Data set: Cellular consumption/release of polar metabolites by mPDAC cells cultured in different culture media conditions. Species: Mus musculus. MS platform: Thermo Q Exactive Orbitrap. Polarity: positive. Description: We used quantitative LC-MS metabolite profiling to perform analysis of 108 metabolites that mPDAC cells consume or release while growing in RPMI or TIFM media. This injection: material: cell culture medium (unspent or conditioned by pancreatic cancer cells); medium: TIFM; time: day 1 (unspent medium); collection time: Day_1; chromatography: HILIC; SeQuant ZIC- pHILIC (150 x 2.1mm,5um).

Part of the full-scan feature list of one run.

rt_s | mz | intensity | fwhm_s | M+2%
573 | 105.043 | 1.0e6 | 13 | -
574 | 133.080 | 3.0e8 | 19 | 1
574 | 263.147 | 7.8e7 | 12 | -
574 | 753.786 | 3.0e6 | 12 | -
574 | 350.416 | 2.4e6 | 9 | -
574 | 159.559 | 2.3e6 | 15 | -
574 | 264.144 | 2.3e6 | 11 | -
574 | 184.731 | 1.7e6 | 19 | -
574 | 245.197 | 1.5e6 | 19 | -
574 | 464.319 | 1.5e6 | 11 | -
574 | 216.328 | 1.4e6 | 24 | -
574 | 312.403 | 1.4e6 | 14 | -
574 | 74.852 | 1.3e6 | 15 | -
575 | 132.082 | 6.1e7 | 16 | 40
575 | 132.085 | 1.4e7 | 15 | -
575 | 87.079 | 5.0e6 | 19 | -
575 | 424.004 | 4.8e6 | 9 | -
575 | 469.813 | 1.8e6 | 8 | -
575 | 264.963 | 1.6e6 | 8 | -
575 | 608.138 | 1.3e6 | 8 | -
575 | 109.809 | 1.3e6 | 21 | -
575 | 107.608 | 1.3e6 | 19 | -
575 | 72.399 | 1.2e6 | 12 | -
575 | 88.776 | 1.2e6 | 14 | -
575 | 360.173 | 1.1e6 | 12 | -
575 | 97.534 | 1.1e6 | 20 | -
575 | 80.151 | 1.0e6 | 8 | -
576 | 93.065 | 5.0e6 | 12 | -
576 | 131.082 | 1.6e6 | 15 | -
576 | 159.444 | 1.5e6 | 14 | -
576 | 232.650 | 1.5e6 | 11 | -
576 | 301.949 | 1.3e6 | 8 | -
576 | 82.647 | 1.1e6 | 18 | -
578 | 132.092 | 1.7e7 | 8 | -
578 | 132.064 | 1.4e7 | 16 | -
578 | 335.011 | 2.2e6 | 6 | -
578 | 188.445 | 2.0e6 | 14 | -
578 | 586.850 | 1.2e6 | 9 | -
578 | 106.000 | 1.2e6 | 15 | -
579 | 90.055 | 7.2e7 | 16 | -
579 | 148.133 | 2.1e6 | 6 | -
579 | 523.468 | 1.4e6 | 12 | -
579 | 162.562 | 1.0e6 | 9 | -
580 | 132.062 | 1.4e7 | 14 | -
580 | 132.095 | 9.0e6 | 16 | -
581 | 132.110 | 2.8e6 | 9 | -
582 | 203.053 | 1.3e6 | 8 | -
584 | 132.083 | 3.0e7 | 13 | -
585 | 638.036 | 1.3e6 | 7 | -
585 | 180.087 | 9.9e5 | 15 | -
586 | 134.082 | 7.1e6 | 6 | -
586 | 169.059 | 5.2e6 | 7 | -
586 | 147.070 | 2.8e6 | 11 | -
586 | 174.076 | 1.6e6 | 9 | -
586 | 424.043 | 1.5e6 | 9 | -
586 | 198.098 | 1.4e6 | 13 | -
587 | 84.045 | 4.5e6 | 5 | -
588 | 132.073 | 8.4e6 | 9 | -
588 | 348.071 | 3.0e6 | 13 | -
588 | 124.079 | 1.5e6 | 11 | -
589 | 152.100 | 1.9e6 | 14 | -
591 | 148.074 | 5.9e6 | 13 | -
591 | 130.055 | 2.0e6 | 13 | -
591 | 685.187 | 1.4e6 | 12 | -
591 | 110.027 | 1.4e6 | 13 | -
592 | 147.077 | 7.8e8 | 11 | 1
592 | 135.067 | 5.9e7 | 15 | -
592 | 84.045 | 6.2e6 | 11 | -
592 | 134.064 | 2.3e6 | 16 | -
592 | 153.091 | 2.1e6 | 13 | -
592 | 293.146 | 1.5e6 | 8 | -
593 | 152.094 | 2.8e8 | 14 | -
593 | 130.050 | 2.7e8 | 15 | -
593 | 171.077 | 1.3e7 | 14 | -
593 | 151.090 | 8.1e6 | 14 | -
593 | 154.098 | 1.8e6 | 13 | -
593 | 88.058 | 1.6e6 | 14 | -
594 | 176.094 | 4.4e6 | 16 | -
594 | 147.085 | 2.7e6 | 13 | -
594 | 101.071 | 2.0e6 | 14 | -
595 | 143.049 | 5.4e6 | 13 | -
595 | 251.037 | 2.7e6 | 13 | -
597 | 126.022 | 4.7e7 | 13 | 6
597 | 132.073 | 5.0e6 | 11 | -
597 | 147.072 | 3.8e6 | 7 | -
597 | 190.119 | 2.2e6 | 13 | -
597 | 147.093 | 1.8e6 | 14 | -
597 | 424.013 | 9.9e5 | 9 | -
598 | 129.026 | 1.5e7 | 14 | -
598 | 146.053 | 1.4e6 | 14 | -
598 | 147.061 | 1.3e6 | 12 | -
598 | 254.041 | 1.3e6 | 13 | -
599 | 167.049 | 3.7e6 | 14 | -
599 | 130.045 | 1.8e6 | 14 | -
600 | 137.075 | 2.8e6 | 12 | -
600 | 170.053 | 1.0e6 | 15 | -
601 | 133.061 | 1.4e7 | 12 | -
602 | 182.132 | 4.1e6 | 12 | -
605 | 189.124 | 2.3e6 | 13 | -
605 | 93.065 | 1.9e6 | 13 | -
